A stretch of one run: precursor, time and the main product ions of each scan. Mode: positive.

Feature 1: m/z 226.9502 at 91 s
| m/z | rel. int. |
|---|---|
| 95.1314 | 55 |
| 95.9980 | 48 |
| 96.1126 | 27 |
| 96.8907 | 46 |
| 97.0329 | 27 |
| 107.0480 | 52 |
| 108.9442 | 75 |
| 109.0753 | 73 |
| 115.0341 | 64 |
| 115.1036 | 62 |
| 121.0633 | 71 |
| 138.0249 | 46 |
| 140.0849 | 100 |
| 144.0911 | 80 |
| 150.9723 | 71 |
| 158.9640 | 999 |
| 159.0792 | 50 |
| 160.1131 | 52 |
| 160.1550 | 36 |
| 161.0667 | 80 |
| 168.0604 | 23 |
| 182.1102 | 98 |
| 207.1076 | 55 |
| 211.1018 | 32 |
| 225.1557 | 39 |
| 225.2421 | 46 |

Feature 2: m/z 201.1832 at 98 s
| m/z | rel. int. |
|---|---|
| 95.9734 | 60 |
| 97.9669 | 999 |
| 98.9700 | 65 |
| 100.9306 | 67 |
| 100.9662 | 281 |
| 103.0736 | 64 |
| 105.0714 | 74 |
| 111.9670 | 71 |
| 113.9620 | 324 |
| 114.9712 | 98 |
| 115.0554 | 61 |
| 118.0646 | 87 |
| 118.9416 | 164 |
| 124.9663 | 61 |
| 125.0935 | 94 |
| 127.0835 | 77 |
| 128.9366 | 159 |
| 130.9653 | 84 |
| 132.0818 | 73 |
| 141.9592 | 231 |
| 144.0819 | 61 |
| 146.0610 | 66 |
| 155.0807 | 191 |
| 156.0806 | 119 |
| 158.9583 | 65 |
| 159.0871 | 60 |
| 159.9708 | 63 |
| 170.0590 | 61 |

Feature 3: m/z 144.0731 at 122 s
| m/z | rel. int. |
|---|---|
| 102.0444 | 29 |
| 103.0522 | 64 |
| 105.0429 | 22 |
| 115.0527 | 999 |
| 116.0580 | 141 |
| 117.0562 | 598 |
| 117.0672 | 456 |
| 118.0631 | 58 |
| 126.0452 | 31 |
| 127.0527 | 136 |
| 128.0489 | 112 |
| 129.0544 | 40 |
| 142.0638 | 156 |

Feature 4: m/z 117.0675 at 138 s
| m/z | rel. int. |
|---|---|
| 102.0463 | 32 |
| 113.0369 | 30 |
| 114.0456 | 24 |
| 115.0528 | 999 |

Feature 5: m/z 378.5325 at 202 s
| m/z | rel. int. |
|---|---|
| 110.0702 | 118 |
| 120.0795 | 195 |
| 129.1007 | 197 |
| 147.1105 | 100 |
| 156.0759 | 119 |
| 186.1232 | 238 |
| 195.1229 | 99 |
| 196.0595 | 241 |
| 214.1172 | 100 |
| 217.1311 | 167 |
| 233.1290 | 292 |
| 241.0718 | 525 |
| 244.1642 | 238 |
| 258.1476 | 113 |
| 259.0801 | 115 |
| 261.1202 | 351 |
| 328.6932 | 120 |
| 337.0327 | 154 |
| 337.1878 | 114 |
| 338.1893 | 103 |
| 341.6836 | 226 |
| 355.1624 | 100 |
| 362.2202 | 104 |
| 374.8781 | 112 |
| 375.1293 | 999 |
| 376.1329 | 455 |
| 376.1875 | 221 |
| 376.2147 | 115 |

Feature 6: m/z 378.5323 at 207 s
| m/z | rel. int. |
|---|---|
| 102.0540 | 287 |
| 104.0542 | 205 |
| 110.0689 | 370 |
| 120.0811 | 192 |
| 129.1024 | 391 |
| 130.0482 | 366 |
| 130.0636 | 150 |
| 133.0564 | 166 |
| 167.0825 | 401 |
| 178.0519 | 229 |
| 181.0965 | 201 |
| 185.1015 | 168 |
| 217.1277 | 237 |
| 226.1250 | 199 |
| 226.1565 | 350 |
| 241.0722 | 469 |
| 244.1655 | 596 |
| 259.0741 | 221 |
| 323.1758 | 160 |
| 330.1546 | 186 |
| 337.0346 | 329 |
| 369.2037 | 209 |
| 371.1645 | 158 |
| 371.2045 | 190 |
| 371.6780 | 233 |
| 373.6807 | 235 |
| 375.1289 | 999 |
| 376.2179 | 190 |

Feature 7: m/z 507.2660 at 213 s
| m/z | rel. int. |
|---|---|
| 102.0563 | 45 |
| 110.0695 | 999 |
| 111.0705 | 48 |
| 115.0845 | 55 |
| 120.0787 | 45 |
| 129.1007 | 315 |
| 147.1127 | 152 |
| 155.0915 | 100 |
| 185.0946 | 48 |
| 203.1034 | 47 |
| 217.1175 | 71 |
| 217.1329 | 91 |
| 226.1534 | 95 |
| 233.0930 | 51 |
| 244.1653 | 598 |
| 245.1690 | 47 |
| 248.1511 | 100 |
| 249.1287 | 46 |
| 261.0923 | 47 |
| 266.1625 | 195 |
| 267.1627 | 48 |
| 274.1525 | 66 |
| 312.1528 | 81 |
| 371.6969 | 48 |
| 377.1936 | 111 |
| 395.2007 | 46 |
| 488.2868 | 72 |
| 507.2643 | 779 |

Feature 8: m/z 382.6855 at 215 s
| m/z | rel. int. |
|---|---|
| 102.0532 | 111 |
| 110.0699 | 105 |
| 115.0377 | 59 |
| 120.0782 | 87 |
| 129.1010 | 131 |
| 147.1120 | 177 |
| 167.0816 | 424 |
| 178.0496 | 99 |
| 185.0916 | 128 |
| 195.0756 | 193 |
| 196.0609 | 252 |
| 213.0864 | 68 |
| 217.1328 | 195 |
| 226.1549 | 119 |
| 244.1655 | 999 |
| 245.1301 | 87 |
| 245.1674 | 94 |
| 259.0744 | 200 |
| 259.1361 | 63 |
| 266.1239 | 60 |
| 277.0850 | 99 |
| 315.1505 | 75 |
| 341.6808 | 257 |
| 342.1826 | 133 |
| 363.1760 | 142 |
| 373.6788 | 52 |
| 378.8675 | 56 |
| 382.6851 | 118 |

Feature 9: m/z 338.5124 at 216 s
| m/z | rel. int. |
|---|---|
| 104.0509 | 113 |
| 110.0696 | 483 |
| 115.0850 | 50 |
| 120.0789 | 91 |
| 129.1008 | 263 |
| 130.0850 | 124 |
| 143.1164 | 100 |
| 147.1115 | 249 |
| 175.1028 | 53 |
| 184.1080 | 98 |
| 198.1050 | 72 |
| 217.1330 | 181 |
| 226.1277 | 294 |
| 226.1546 | 125 |
| 240.1256 | 249 |
| 244.1292 | 128 |
| 244.1653 | 999 |
| 245.1294 | 128 |
| 245.1489 | 100 |
| 245.1680 | 134 |
| 248.1496 | 47 |
| 250.1296 | 61 |
| 266.1610 | 105 |
| 274.1531 | 153 |
| 298.1545 | 148 |
| 312.1526 | 163 |
| 313.1863 | 50 |
| 320.1658 | 71 |

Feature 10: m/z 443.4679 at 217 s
| m/z | rel. int. |
|---|---|
| 110.0699 | 64 |
| 129.1005 | 56 |
| 136.0741 | 100 |
| 141.1004 | 28 |
| 166.0603 | 28 |
| 169.0968 | 51 |
| 217.1179 | 57 |
| 221.1037 | 57 |
| 235.1180 | 28 |
| 249.1005 | 34 |
| 250.0823 | 35 |
| 261.1477 | 32 |
| 267.1089 | 139 |
| 284.1255 | 25 |
| 314.1700 | 103 |
| 329.1931 | 39 |
| 336.1898 | 25 |
| 356.6729 | 34 |
| 379.7072 | 33 |
| 380.1917 | 40 |
| 415.2305 | 84 |
| 419.7198 | 33 |
| 428.2615 | 39 |
| 434.7359 | 35 |
| 435.2382 | 28 |
| 440.2304 | 31 |
| 441.2931 | 37 |
| 443.4683 | 999 |

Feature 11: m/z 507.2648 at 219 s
| m/z | rel. int. |
|---|---|
| 102.0541 | 28 |
| 110.0697 | 118 |
| 129.1014 | 65 |
| 147.0751 | 37 |
| 183.1486 | 26 |
| 199.1062 | 26 |
| 203.1028 | 56 |
| 213.1234 | 34 |
| 217.1188 | 47 |
| 244.1291 | 40 |
| 244.1652 | 162 |
| 245.1250 | 25 |
| 248.1499 | 24 |
| 266.1231 | 26 |
| 314.1715 | 171 |
| 315.1661 | 33 |
| 328.1906 | 24 |
| 330.1402 | 24 |
| 337.1943 | 42 |
| 385.6854 | 26 |
| 391.2043 | 28 |
| 399.7101 | 26 |
| 476.2692 | 26 |
| 498.2410 | 25 |
| 498.7668 | 33 |
| 504.2466 | 33 |
| 504.2717 | 27 |
| 507.2655 | 999 |

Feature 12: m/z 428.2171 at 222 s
| m/z | rel. int. |
|---|---|
| 101.0696 | 48 |
| 104.0509 | 35 |
| 183.1497 | 60 |
| 199.1082 | 54 |
| 217.1180 | 340 |
| 269.1067 | 91 |
| 296.1596 | 131 |
| 302.1443 | 67 |
| 314.1704 | 190 |
| 314.8302 | 44 |
| 316.1445 | 33 |
| 323.8290 | 51 |
| 324.6565 | 71 |
| 328.6902 | 71 |
| 329.1897 | 46 |
| 356.1794 | 122 |
| 356.8480 | 38 |
| 363.1777 | 48 |
| 366.1732 | 62 |
| 380.1718 | 402 |
| 380.6732 | 187 |
| 381.1719 | 61 |
| 381.6764 | 33 |
| 397.1654 | 60 |
| 422.2134 | 999 |
| 422.8822 | 311 |
| 423.2147 | 97 |
| 428.2172 | 128 |

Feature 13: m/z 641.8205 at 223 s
| m/z | rel. int. |
|---|---|
| 118.0850 | 241 |
| 166.0644 | 58 |
| 183.1482 | 44 |
| 196.0908 | 54 |
| 217.1177 | 310 |
| 235.1194 | 59 |
| 244.1263 | 84 |
| 269.1073 | 157 |
| 284.1239 | 44 |
| 296.1581 | 38 |
| 314.1711 | 798 |
| 315.1728 | 178 |
| 363.1747 | 41 |
| 380.1715 | 197 |
| 380.6688 | 66 |
| 397.1681 | 93 |
| 417.1669 | 37 |
| 428.6967 | 58 |
| 429.7041 | 37 |
| 471.2421 | 49 |
| 471.7400 | 55 |
| 485.2413 | 113 |
| 485.7370 | 42 |
| 524.3106 | 41 |
| 533.7661 | 117 |
| 631.2799 | 49 |
| 640.3101 | 41 |
| 641.8227 | 999 |

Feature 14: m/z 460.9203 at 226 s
| m/z | rel. int. |
|---|---|
| 101.0686 | 80 |
| 129.1010 | 47 |
| 143.1151 | 63 |
| 215.1383 | 172 |
| 217.1192 | 80 |
| 229.1193 | 44 |
| 229.1548 | 273 |
| 243.1340 | 202 |
| 245.1273 | 44 |
| 266.1204 | 44 |
| 267.1057 | 51 |
| 314.1700 | 65 |
| 374.2071 | 75 |
| 374.8757 | 55 |
| 383.1899 | 42 |
| 419.7170 | 42 |
| 451.5420 | 48 |
| 455.8962 | 44 |
| 456.2326 | 50 |
| 457.2212 | 54 |
| 457.2611 | 55 |
| 457.4753 | 90 |
| 457.7244 | 42 |
| 457.7491 | 58 |
| 457.9758 | 100 |
| 458.2568 | 61 |
| 459.2581 | 44 |
| 460.9218 | 999 |

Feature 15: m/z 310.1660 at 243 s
| m/z | rel. int. |
|---|---|
| 98.0580 | 38 |
| 104.0510 | 923 |
| 106.0470 | 38 |
| 110.0701 | 72 |
| 116.0694 | 51 |
| 120.0796 | 240 |
| 129.1009 | 177 |
| 130.0487 | 104 |
| 130.0849 | 100 |
| 147.0753 | 53 |
| 147.1116 | 288 |
| 199.1148 | 40 |
| 206.0989 | 66 |
| 212.1389 | 50 |
| 217.1332 | 228 |
| 218.1375 | 36 |
| 223.1185 | 40 |
| 226.1545 | 117 |
| 244.1288 | 86 |
| 244.1652 | 999 |
| 245.1289 | 160 |
| 245.1676 | 103 |
| 246.1297 | 35 |
| 251.1209 | 197 |
| 279.1163 | 135 |
| 286.1657 | 56 |
| 300.1719 | 57 |
| 308.1032 | 93 |

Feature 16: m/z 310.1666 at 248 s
| m/z | rel. int. |
|---|---|
| 101.1053 | 37 |
| 104.0512 | 802 |
| 105.0536 | 41 |
| 106.0473 | 38 |
| 116.0689 | 42 |
| 120.0793 | 170 |
| 129.1008 | 157 |
| 130.0480 | 63 |
| 130.0847 | 110 |
| 147.0761 | 28 |
| 147.1116 | 273 |
| 181.0979 | 25 |
| 199.1150 | 36 |
| 206.0994 | 26 |
| 217.1335 | 252 |
| 218.1359 | 40 |
| 226.1551 | 135 |
| 244.1297 | 36 |
| 244.1651 | 999 |
| 245.1291 | 102 |
| 245.1474 | 91 |
| 245.1686 | 112 |
| 246.1315 | 31 |
| 251.1212 | 89 |
| 279.1154 | 63 |
| 286.1666 | 53 |
| 300.1686 | 49 |
| 310.1674 | 34 |

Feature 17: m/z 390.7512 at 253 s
| m/z | rel. int. |
|---|---|
| 104.0504 | 39 |
| 110.0699 | 119 |
| 115.0847 | 53 |
| 116.0689 | 49 |
| 120.0791 | 53 |
| 129.1011 | 170 |
| 130.0484 | 95 |
| 147.0749 | 311 |
| 169.1332 | 48 |
| 181.1330 | 59 |
| 183.1486 | 84 |
| 185.1645 | 83 |
| 197.1279 | 76 |
| 197.1655 | 58 |
| 211.1443 | 81 |
| 213.1581 | 40 |
| 226.1187 | 68 |
| 227.1022 | 88 |
| 244.1290 | 999 |
| 245.1307 | 100 |
| 310.2128 | 54 |
| 323.2433 | 56 |
| 331.6718 | 97 |
| 332.1754 | 41 |
| 341.2535 | 133 |
| 373.2059 | 45 |
| 381.2064 | 88 |
| 381.7076 | 51 |

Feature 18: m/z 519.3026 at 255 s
| m/z | rel. int. |
|---|---|
| 116.0685 | 224 |
| 120.0782 | 127 |
| 136.0736 | 155 |
| 199.1791 | 160 |
| 201.1249 | 132 |
| 211.1431 | 139 |
| 213.1229 | 302 |
| 213.1596 | 181 |
| 217.1171 | 127 |
| 244.1292 | 463 |
| 244.1657 | 252 |
| 286.1749 | 280 |
| 314.1709 | 999 |
| 363.2064 | 143 |
| 428.2141 | 130 |
| 512.7482 | 125 |
| 515.2745 | 241 |
| 515.7587 | 390 |
| 515.9402 | 180 |
| 516.2060 | 124 |
| 516.2596 | 404 |
| 516.6078 | 250 |
| 516.7672 | 438 |
| 517.2775 | 460 |
| 517.4659 | 138 |
| 517.6031 | 169 |
| 517.7632 | 253 |
| 519.3032 | 376 |

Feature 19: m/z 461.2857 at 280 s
| m/z | rel. int. |
|---|---|
| 110.0695 | 999 |
| 111.0733 | 60 |
| 116.0684 | 33 |
| 120.0794 | 59 |
| 129.1014 | 68 |
| 136.0736 | 48 |
| 138.0644 | 78 |
| 143.1168 | 24 |
| 147.0758 | 26 |
| 157.0960 | 34 |
| 166.0614 | 23 |
| 178.1337 | 179 |
| 179.1364 | 25 |
| 183.1489 | 96 |
| 205.0991 | 25 |
| 206.1290 | 41 |
| 211.1439 | 71 |
| 217.1329 | 36 |
| 223.1544 | 666 |
| 224.1573 | 78 |
| 229.1545 | 129 |
| 251.1498 | 614 |
| 252.1521 | 66 |
| 319.2108 | 23 |
| 330.1917 | 42 |
| 348.2031 | 30 |
| 433.2912 | 52 |
| 461.2867 | 138 |

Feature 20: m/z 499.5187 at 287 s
| m/z | rel. int. |
|---|---|
| 116.0680 | 70 |
| 120.0792 | 129 |
| 129.1015 | 90 |
| 136.0741 | 161 |
| 156.0754 | 114 |
| 200.1394 | 73 |
| 212.1023 | 99 |
| 213.1598 | 84 |
| 215.1391 | 92 |
| 230.1136 | 121 |
| 244.1280 | 134 |
| 298.1844 | 91 |
| 347.7176 | 323 |
| 348.2164 | 144 |
| 361.7145 | 137 |
| 389.7455 | 97 |
| 394.2272 | 450 |
| 394.7278 | 161 |
| 395.2289 | 67 |
| 419.2081 | 78 |
| 424.8827 | 999 |
| 425.2169 | 624 |
| 425.8849 | 91 |
| 449.7416 | 135 |
| 495.2636 | 106 |
| 496.2536 | 104 |
| 497.2675 | 71 |
| 499.5187 | 537 |

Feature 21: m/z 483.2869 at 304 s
| m/z | rel. int. |
|---|---|
| 183.1490 | 87 |
| 211.1438 | 109 |
| 215.1387 | 999 |
| 216.1420 | 105 |
| 302.1490 | 27 |
| 308.1971 | 49 |
| 316.1865 | 75 |
| 316.6916 | 21 |
| 367.2158 | 26 |
| 376.2212 | 33 |
| 409.2432 | 32 |
| 415.7430 | 32 |
| 417.7401 | 70 |
| 418.2408 | 30 |
| 421.2803 | 26 |
| 424.7484 | 23 |
| 474.2822 | 90 |
| 474.7827 | 47 |
| 483.2879 | 62 |

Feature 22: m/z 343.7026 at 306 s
| m/z | rel. int. |
|---|---|
| 110.0699 | 55 |
| 112.0853 | 88 |
| 116.0689 | 104 |
| 120.0792 | 147 |
| 127.0852 | 53 |
| 136.0747 | 39 |
| 140.0805 | 31 |
| 142.0963 | 278 |
| 144.0787 | 27 |
| 155.0808 | 64 |
| 156.0940 | 97 |
| 157.1074 | 76 |
| 169.1080 | 141 |
| 173.0932 | 28 |
| 183.1489 | 82 |
| 186.1343 | 62 |
| 197.1032 | 144 |
| 214.1296 | 491 |
| 215.1325 | 37 |
| 216.1333 | 42 |
| 217.1334 | 71 |
| 229.1543 | 999 |
| 230.1568 | 102 |
| 269.1612 | 35 |
| 294.1562 | 47 |
| 310.1956 | 33 |
| 311.1826 | 123 |
| 312.1842 | 33 |

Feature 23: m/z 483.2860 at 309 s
| m/z | rel. int. |
|---|---|
| 101.0692 | 22 |
| 126.0530 | 22 |
| 169.1337 | 24 |
| 183.1490 | 89 |
| 211.1436 | 132 |
| 215.1387 | 999 |
| 216.1414 | 101 |
| 308.1967 | 47 |
| 316.1864 | 84 |
| 316.6913 | 26 |
| 367.2163 | 39 |
| 376.2211 | 39 |
| 391.2341 | 23 |
| 409.2424 | 28 |
| 415.7432 | 25 |
| 417.7397 | 65 |
| 418.2407 | 25 |
| 421.2819 | 24 |
| 424.7488 | 28 |
| 474.2822 | 97 |
| 474.7814 | 48 |
| 479.7577 | 25 |
| 483.2873 | 63 |

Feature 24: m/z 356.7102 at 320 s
| m/z | rel. int. |
|---|---|
| 110.0687 | 109 |
| 116.0690 | 999 |
| 117.0725 | 85 |
| 120.0792 | 122 |
| 129.1013 | 45 |
| 136.0752 | 42 |
| 141.1001 | 74 |
| 153.1002 | 59 |
| 155.1046 | 276 |
| 166.0608 | 90 |
| 169.1029 | 93 |
| 180.0765 | 51 |
| 181.0970 | 52 |
| 183.1235 | 82 |
| 183.1478 | 82 |
| 211.1435 | 63 |
| 217.1323 | 47 |
| 223.1196 | 72 |
| 229.1541 | 941 |
| 230.1571 | 61 |
| 240.1455 | 299 |
| 241.1131 | 66 |
| 252.0809 | 43 |
| 261.1334 | 70 |
| 263.1421 | 55 |
| 269.1060 | 357 |
| 270.1086 | 59 |
| 337.1960 | 79 |

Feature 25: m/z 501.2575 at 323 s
| m/z | rel. int. |
|---|---|
| 116.0691 | 276 |
| 120.0793 | 25 |
| 133.0591 | 40 |
| 136.0741 | 68 |
| 155.0804 | 34 |
| 173.1276 | 20 |
| 183.1486 | 33 |
| 213.0863 | 90 |
| 230.1133 | 999 |
| 231.1164 | 87 |
| 233.1279 | 37 |
| 252.1340 | 23 |
| 261.1232 | 52 |
| 337.2228 | 76 |
| 365.2180 | 61 |
| 376.1866 | 20 |
| 501.2582 | 33 |

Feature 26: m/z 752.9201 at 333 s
| m/z | rel. int. |
|---|---|
| 183.1482 | 41 |
| 203.1028 | 54 |
| 215.1388 | 999 |
| 216.1425 | 85 |
| 226.1185 | 85 |
| 229.1548 | 145 |
| 230.1136 | 153 |
| 244.1291 | 126 |
| 316.1855 | 133 |
| 326.2067 | 55 |
| 340.1614 | 115 |
| 426.2381 | 50 |
| 453.2447 | 128 |
| 454.2334 | 40 |
| 540.2758 | 57 |
| 545.2915 | 62 |
| 546.2953 | 53 |
| 594.3243 | 54 |
| 625.3666 | 47 |
| 635.3509 | 77 |
| 636.3353 | 116 |
| 637.3390 | 60 |
| 638.3486 | 118 |
| 639.3530 | 43 |
| 653.3618 | 562 |
| 654.3563 | 224 |
| 655.3549 | 53 |
| 752.9269 | 53 |

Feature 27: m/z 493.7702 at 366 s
| m/z | rel. int. |
|---|---|
| 116.0689 | 999 |
| 117.0721 | 39 |
| 136.0744 | 111 |
| 155.0799 | 42 |
| 183.1479 | 86 |
| 211.1432 | 48 |
| 215.1387 | 52 |
| 217.1342 | 60 |
| 229.1542 | 159 |
| 235.1429 | 187 |
| 236.1476 | 36 |
| 245.1280 | 72 |
| 252.1348 | 48 |
| 263.1398 | 141 |
| 326.2073 | 37 |
| 330.2217 | 69 |
| 337.2232 | 167 |
| 338.2253 | 38 |
| 360.1903 | 56 |
| 362.7044 | 36 |
| 365.2173 | 122 |
| 379.6993 | 63 |
| 380.2019 | 40 |
| 399.2030 | 92 |
| 400.2043 | 45 |
| 409.2932 | 64 |
| 435.2912 | 56 |
| 480.2835 | 65 |

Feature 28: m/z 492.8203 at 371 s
| m/z | rel. int. |
|---|---|
| 116.0690 | 999 |
| 117.0720 | 68 |
| 136.0743 | 88 |
| 183.1491 | 108 |
| 211.1437 | 77 |
| 229.1531 | 79 |
| 235.1430 | 66 |
| 260.1819 | 104 |
| 263.1398 | 87 |
| 316.2233 | 210 |
| 316.7245 | 50 |
| 326.2072 | 56 |
| 330.2213 | 304 |
| 330.7230 | 100 |
| 337.2231 | 74 |
| 365.2177 | 68 |
| 378.1666 | 95 |
| 378.7488 | 88 |
| 380.1979 | 54 |
| 399.2028 | 48 |
| 409.2881 | 48 |
| 421.2933 | 64 |
| 421.7916 | 47 |
| 422.2423 | 65 |
| 435.2883 | 178 |
| 435.7918 | 69 |
| 482.2957 | 47 |
| 492.8218 | 596 |

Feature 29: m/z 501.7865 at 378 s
| m/z | rel. int. |
|---|---|
| 116.0690 | 131 |
| 120.0780 | 77 |
| 136.0745 | 296 |
| 155.0795 | 80 |
| 163.0724 | 173 |
| 183.1479 | 78 |
| 185.1644 | 405 |
| 186.1673 | 79 |
| 213.1592 | 406 |
| 217.1338 | 249 |
| 229.1543 | 999 |
| 230.1136 | 102 |
| 230.1575 | 111 |
| 244.1275 | 117 |
| 245.1290 | 215 |
| 286.1768 | 195 |
| 358.2107 | 91 |
| 376.2226 | 161 |
| 383.2284 | 811 |
| 384.2320 | 108 |
| 395.7094 | 75 |
| 399.2028 | 205 |
| 400.2065 | 67 |
| 408.1925 | 73 |
| 436.2390 | 81 |
| 487.2544 | 82 |
| 498.0098 | 76 |
| 501.7885 | 190 |

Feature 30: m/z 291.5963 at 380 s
| m/z | rel. int. |
|---|---|
| 99.0118 | 30 |
| 100.0211 | 27 |
| 105.0679 | 217 |
| 114.0375 | 32 |
| 117.0697 | 43 |
| 118.0664 | 27 |
| 120.0438 | 55 |
| 129.1000 | 30 |
| 130.0643 | 30 |
| 143.0716 | 73 |
| 144.0795 | 999 |
| 145.0816 | 66 |
| 146.0867 | 27 |
| 149.1066 | 295 |
| 150.0360 | 40 |
| 150.1101 | 42 |
| 151.0441 | 23 |
| 152.0523 | 24 |
| 155.0592 | 33 |
| 159.0929 | 23 |
| 160.0765 | 44 |
| 161.0724 | 28 |
| 178.0318 | 38 |
| 184.0248 | 25 |
| 184.0782 | 26 |
| 190.0317 | 290 |
| 191.0335 | 41 |
| 196.0408 | 26 |

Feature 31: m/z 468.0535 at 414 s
| m/z | rel. int. |
|---|---|
| 116.0681 | 114 |
| 120.0795 | 88 |
| 132.9773 | 97 |
| 133.0851 | 73 |
| 135.0904 | 135 |
| 144.0783 | 148 |
| 161.0694 | 41 |
| 165.0482 | 42 |
| 172.1125 | 98 |
| 177.1116 | 41 |
| 183.0582 | 41 |
| 190.0312 | 314 |
| 191.0350 | 73 |
| 199.0366 | 110 |
| 224.0195 | 128 |
| 227.0312 | 685 |
| 228.0329 | 60 |
| 229.0261 | 43 |
| 230.1128 | 161 |
| 244.1604 | 47 |
| 252.1503 | 47 |
| 259.0009 | 50 |
| 263.1100 | 40 |
| 267.1463 | 125 |
| 315.0281 | 89 |
| 349.0160 | 68 |
| 376.1179 | 98 |
| 468.0541 | 999 |

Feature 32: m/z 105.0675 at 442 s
| m/z | rel. int. |
|---|---|
| 95.0480 | 159 |
| 96.0501 | 102 |
| 103.0165 | 34 |
| 103.0522 | 999 |
| 105.0685 | 758 |

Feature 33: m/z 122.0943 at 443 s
| m/z | rel. int. |
|---|---|
| 95.0470 | 175 |
| 95.0575 | 156 |
| 97.9601 | 28 |
| 99.9459 | 252 |
| 102.0443 | 110 |
| 103.0518 | 562 |
| 104.0630 | 63 |
| 105.0433 | 369 |
| 105.0675 | 999 |
| 105.1031 | 33 |
| 105.1186 | 44 |
| 105.9599 | 54 |
| 106.0009 | 37 |
| 106.0452 | 110 |
| 106.0722 | 84 |
| 108.9509 | 86 |
| 109.9403 | 159 |
| 117.0553 | 75 |
| 119.0867 | 105 |
| 120.0550 | 103 |

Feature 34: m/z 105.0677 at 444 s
| m/z | rel. int. |
|---|---|
| 95.0467 | 579 |
| 96.0468 | 119 |
| 103.0523 | 999 |
| 105.0665 | 714 |

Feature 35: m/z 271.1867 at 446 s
| m/z | rel. int. |
|---|---|
| 97.1001 | 43 |
| 103.0566 | 27 |
| 104.0601 | 71 |
| 105.0688 | 112 |
| 106.0648 | 26 |
| 114.0368 | 40 |
| 118.9774 | 27 |
| 122.0937 | 56 |
| 124.0730 | 25 |
| 128.0605 | 45 |
| 128.9852 | 24 |
| 132.0430 | 24 |
| 133.1014 | 27 |
| 136.0787 | 26 |
| 144.0436 | 35 |
| 144.0819 | 30 |
| 145.0753 | 32 |
| 146.0550 | 31 |
| 167.0865 | 28 |
| 177.0096 | 25 |
| 177.0312 | 27 |
| 178.9980 | 27 |
| 179.0807 | 28 |
| 203.9953 | 25 |
| 223.0879 | 32 |
| 268.1969 | 27 |
| 269.1512 | 26 |
| 271.1877 | 999 |

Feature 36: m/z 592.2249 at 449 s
| m/z | rel. int. |
|---|---|
| 101.1068 | 19 |
| 116.0684 | 18 |
| 129.1008 | 31 |
| 133.0845 | 21 |
| 147.1117 | 46 |
| 190.0319 | 94 |
| 208.0433 | 21 |
| 217.1345 | 21 |
| 226.1542 | 70 |
| 244.1651 | 395 |
| 245.1264 | 18 |
| 245.1670 | 38 |
| 271.0733 | 22 |
| 295.0571 | 254 |
| 296.0605 | 27 |
| 297.0533 | 21 |
| 402.1140 | 18 |
| 488.2866 | 23 |
| 539.7143 | 28 |
| 540.2165 | 24 |
| 547.1137 | 29 |
| 566.2264 | 19 |
| 583.2216 | 414 |
| 583.7227 | 208 |
| 584.2205 | 129 |
| 584.7226 | 69 |
| 585.2266 | 19 |
| 592.2267 | 999 |

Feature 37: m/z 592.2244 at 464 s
| m/z | rel. int. |
|---|---|
| 102.0659 | 24 |
| 124.0793 | 41 |
| 129.1004 | 33 |
| 133.0846 | 56 |
| 146.0942 | 23 |
| 147.1112 | 39 |
| 175.1147 | 21 |
| 177.1115 | 25 |
| 190.0322 | 63 |
| 217.1322 | 24 |
| 226.1537 | 34 |
| 229.1548 | 17 |
| 244.1649 | 315 |
| 245.1674 | 33 |
| 295.0574 | 203 |
| 296.0603 | 33 |
| 297.0528 | 18 |
| 488.2843 | 31 |
| 519.1189 | 19 |
| 539.7170 | 29 |
| 540.2181 | 20 |
| 547.1114 | 16 |
| 583.2208 | 319 |
| 583.7231 | 235 |
| 584.2205 | 117 |
| 584.7229 | 54 |
| 585.2247 | 19 |
| 592.2258 | 999 |

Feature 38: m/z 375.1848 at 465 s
| m/z | rel. int. |
|---|---|
| 117.0682 | 45 |
| 144.0795 | 999 |
| 145.0829 | 107 |
| 155.0593 | 21 |
| 232.1116 | 257 |
| 233.1153 | 60 |
| 375.1854 | 69 |

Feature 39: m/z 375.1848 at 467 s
| m/z | rel. int. |
|---|---|
| 117.0681 | 29 |
| 143.0714 | 25 |
| 144.0795 | 999 |
| 145.0826 | 101 |
| 232.1116 | 321 |
| 233.1143 | 54 |
| 375.1850 | 109 |

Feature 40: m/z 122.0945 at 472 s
| m/z | rel. int. |
|---|---|
| 99.9460 | 999 |
| 101.9462 | 74 |
| 105.0426 | 180 |
| 105.0753 | 130 |
| 106.0614 | 130 |
| 109.9427 | 527 |
| 111.0864 | 74 |
| 118.0834 | 242 |

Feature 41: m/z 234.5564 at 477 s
| m/z | rel. int. |
|---|---|
| 95.0578 | 282 |
| 99.0116 | 47 |
| 100.0192 | 51 |
| 101.0033 | 334 |
| 112.0196 | 51 |
| 113.0276 | 60 |
| 114.0353 | 213 |
| 120.0429 | 170 |
| 133.0307 | 58 |
| 137.0043 | 73 |
| 142.0311 | 56 |
| 145.0294 | 37 |
| 161.0693 | 58 |
| 165.0485 | 123 |
| 173.0715 | 100 |
| 178.0321 | 146 |
| 179.0387 | 58 |
| 180.0486 | 97 |
| 183.0580 | 201 |
| 184.0609 | 37 |
| 185.0521 | 34 |
| 190.0318 | 999 |
| 191.0349 | 145 |
| 192.0270 | 58 |
| 196.0412 | 88 |
| 199.0349 | 52 |
| 207.0573 | 35 |
| 217.0443 | 38 |

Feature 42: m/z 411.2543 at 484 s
| m/z | rel. int. |
|---|---|
| 117.0682 | 21 |
| 125.1059 | 429 |
| 126.1089 | 27 |
| 140.1439 | 41 |
| 144.0795 | 999 |
| 145.0821 | 99 |
| 268.1806 | 426 |
| 269.1856 | 92 |
| 411.2542 | 703 |

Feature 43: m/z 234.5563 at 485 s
| m/z | rel. int. |
|---|---|
| 95.0596 | 340 |
| 99.0121 | 116 |
| 100.0201 | 66 |
| 101.0038 | 184 |
| 105.0677 | 66 |
| 112.0191 | 157 |
| 113.0285 | 66 |
| 114.0355 | 229 |
| 120.0427 | 569 |
| 125.0270 | 64 |
| 130.0393 | 59 |
| 132.0665 | 65 |
| 137.0044 | 206 |
| 138.0363 | 85 |
| 139.0307 | 87 |
| 153.0462 | 76 |
| 161.0689 | 94 |
| 163.0197 | 56 |
| 165.0482 | 136 |
| 171.0588 | 57 |
| 173.0706 | 180 |
| 178.0318 | 331 |
| 179.0369 | 79 |
| 180.0490 | 98 |
| 183.0589 | 154 |
| 190.0320 | 999 |
| 191.0354 | 89 |
| 199.0359 | 107 |

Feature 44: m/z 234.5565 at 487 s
| m/z | rel. int. |
|---|---|
| 95.0583 | 251 |
| 96.0620 | 37 |
| 99.0116 | 44 |
| 100.0195 | 37 |
| 101.0036 | 332 |
| 112.0200 | 53 |
| 113.0276 | 54 |
| 114.0354 | 121 |
| 120.0427 | 196 |
| 133.0306 | 57 |
| 137.0043 | 101 |
| 139.0303 | 37 |
| 153.0463 | 65 |
| 161.0699 | 79 |
| 163.0216 | 41 |
| 165.0477 | 109 |
| 173.0699 | 71 |
| 178.0320 | 149 |
| 179.0378 | 65 |
| 180.0477 | 94 |
| 183.0584 | 184 |
| 190.0322 | 999 |
| 191.0355 | 131 |
| 192.0286 | 63 |
| 196.0437 | 90 |
| 199.0355 | 78 |
| 217.0468 | 74 |
| 224.0184 | 50 |

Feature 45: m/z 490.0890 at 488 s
| m/z | rel. int. |
|---|---|
| 102.0670 | 27 |
| 109.0730 | 26 |
| 116.0687 | 20 |
| 124.0787 | 38 |
| 129.0899 | 25 |
| 131.0885 | 30 |
| 133.0855 | 84 |
| 144.0794 | 62 |
| 147.0982 | 22 |
| 168.1085 | 28 |
| 177.1129 | 24 |
| 184.0255 | 22 |
| 190.0295 | 43 |
| 196.0398 | 32 |
| 197.1287 | 24 |
| 224.0229 | 30 |
| 228.0332 | 24 |
| 246.0009 | 46 |
| 261.0721 | 25 |
| 266.1476 | 20 |
| 271.0483 | 40 |
| 317.0390 | 999 |
| 318.0413 | 145 |
| 319.0395 | 99 |
| 320.0382 | 25 |
| 453.2516 | 21 |
| 490.0886 | 208 |

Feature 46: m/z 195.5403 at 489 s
| m/z | rel. int. |
|---|---|
| 95.0433 | 45 |
| 96.0431 | 56 |
| 98.0451 | 45 |
| 98.0594 | 51 |
| 99.0219 | 50 |
| 99.0658 | 77 |
| 100.9545 | 43 |
| 103.0527 | 194 |
| 105.0425 | 77 |
| 105.0683 | 999 |
| 106.0711 | 68 |
| 107.0473 | 75 |
| 108.0497 | 51 |
| 113.9633 | 41 |
| 114.9704 | 198 |
| 118.9641 | 42 |
| 120.0803 | 42 |
| 123.0918 | 57 |
| 125.0710 | 45 |
| 126.9601 | 48 |
| 130.9644 | 45 |
| 135.0443 | 145 |
| 135.9442 | 51 |
| 148.0695 | 41 |
| 149.0083 | 47 |
| 154.0719 | 52 |
| 169.1318 | 59 |
| 178.0273 | 47 |

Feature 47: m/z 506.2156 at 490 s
| m/z | rel. int. |
|---|---|
| 102.0659 | 52 |
| 109.0740 | 85 |
| 116.0687 | 470 |
| 124.0797 | 74 |
| 131.0864 | 57 |
| 133.0843 | 230 |
| 168.1066 | 50 |
| 177.1118 | 152 |
| 183.1485 | 189 |
| 184.1535 | 53 |
| 190.0319 | 61 |
| 211.1433 | 219 |
| 229.1554 | 56 |
| 273.0768 | 58 |
| 279.0895 | 60 |
| 287.0742 | 113 |
| 295.0570 | 131 |
| 326.2064 | 122 |
| 344.1178 | 90 |
| 392.1422 | 166 |
| 392.1677 | 78 |
| 434.6873 | 157 |
| 448.6846 | 482 |
| 449.1856 | 180 |
| 449.6837 | 147 |
| 450.1852 | 52 |
| 497.2126 | 48 |
| 506.2163 | 999 |

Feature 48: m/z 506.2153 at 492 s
| m/z | rel. int. |
|---|---|
| 102.0655 | 52 |
| 109.0742 | 45 |
| 116.0689 | 394 |
| 124.0789 | 76 |
| 131.0874 | 40 |
| 133.0846 | 177 |
| 146.0923 | 91 |
| 177.1123 | 88 |
| 183.1487 | 182 |
| 190.0316 | 68 |
| 211.1434 | 218 |
| 229.1556 | 59 |
| 273.0765 | 61 |
| 279.0905 | 39 |
| 287.0755 | 140 |
| 295.0580 | 127 |
| 326.2069 | 122 |
| 344.1170 | 93 |
| 392.1431 | 198 |
| 393.1435 | 45 |
| 434.6871 | 96 |
| 435.1887 | 55 |
| 448.6846 | 495 |
| 449.1858 | 179 |
| 449.6849 | 91 |
| 450.1858 | 37 |
| 497.2114 | 49 |
| 506.2159 | 999 |

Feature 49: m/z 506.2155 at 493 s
| m/z | rel. int. |
|---|---|
| 102.0656 | 106 |
| 109.0735 | 65 |
| 116.0690 | 397 |
| 117.0720 | 42 |
| 124.0781 | 56 |
| 131.0862 | 53 |
| 133.0845 | 202 |
| 146.0910 | 56 |
| 147.1005 | 62 |
| 153.0997 | 64 |
| 177.1120 | 101 |
| 183.1489 | 187 |
| 190.0317 | 91 |
| 211.1444 | 149 |
| 229.1541 | 70 |
| 273.0761 | 61 |
| 287.0748 | 112 |
| 295.0576 | 91 |
| 326.2071 | 99 |
| 344.1183 | 85 |
| 392.1411 | 236 |
| 434.6855 | 106 |
| 435.1847 | 52 |
| 448.6848 | 415 |
| 449.1863 | 212 |
| 449.6838 | 129 |
| 497.2109 | 49 |
| 506.2161 | 999 |

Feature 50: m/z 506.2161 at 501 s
| m/z | rel. int. |
|---|---|
| 101.0564 | 50 |
| 102.0663 | 59 |
| 103.0738 | 47 |
| 116.0690 | 434 |
| 124.0789 | 194 |
| 131.0876 | 94 |
| 133.0841 | 286 |
| 146.0924 | 126 |
| 147.1019 | 49 |
| 153.1003 | 49 |
| 177.1113 | 207 |
| 183.1494 | 162 |
| 211.1432 | 276 |
| 212.1459 | 55 |
| 273.0755 | 60 |
| 287.0746 | 131 |
| 295.0568 | 134 |
| 326.2069 | 130 |
| 344.1158 | 114 |
| 392.1422 | 267 |
| 434.6890 | 177 |
| 448.6840 | 408 |
| 449.1846 | 184 |
| 449.6819 | 104 |
| 450.1877 | 45 |
| 497.2087 | 55 |
| 503.2939 | 74 |
| 506.2161 | 999 |

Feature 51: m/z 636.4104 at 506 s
| m/z | rel. int. |
|---|---|
| 101.0581 | 79 |
| 102.0657 | 390 |
| 103.0741 | 122 |
| 109.0733 | 209 |
| 116.0808 | 69 |
| 117.0899 | 103 |
| 124.0789 | 437 |
| 129.0890 | 129 |
| 131.0688 | 87 |
| 131.0874 | 170 |
| 133.0847 | 999 |
| 144.0757 | 107 |
| 146.0922 | 298 |
| 147.1003 | 115 |
| 151.0839 | 61 |
| 153.1004 | 224 |
| 158.0921 | 65 |
| 168.1065 | 154 |
| 173.0985 | 61 |
| 173.1171 | 74 |
| 175.0961 | 57 |
| 175.1152 | 129 |
| 177.1119 | 434 |
| 182.1204 | 68 |
| 191.1262 | 67 |
| 197.1279 | 91 |
| 221.1378 | 89 |
| 235.1543 | 61 |

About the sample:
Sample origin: Xenorhabdus
Instrument: impact
Preparation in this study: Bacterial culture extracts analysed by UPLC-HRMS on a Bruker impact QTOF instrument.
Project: Xenorhabdus Photorhabdus GoetheUni
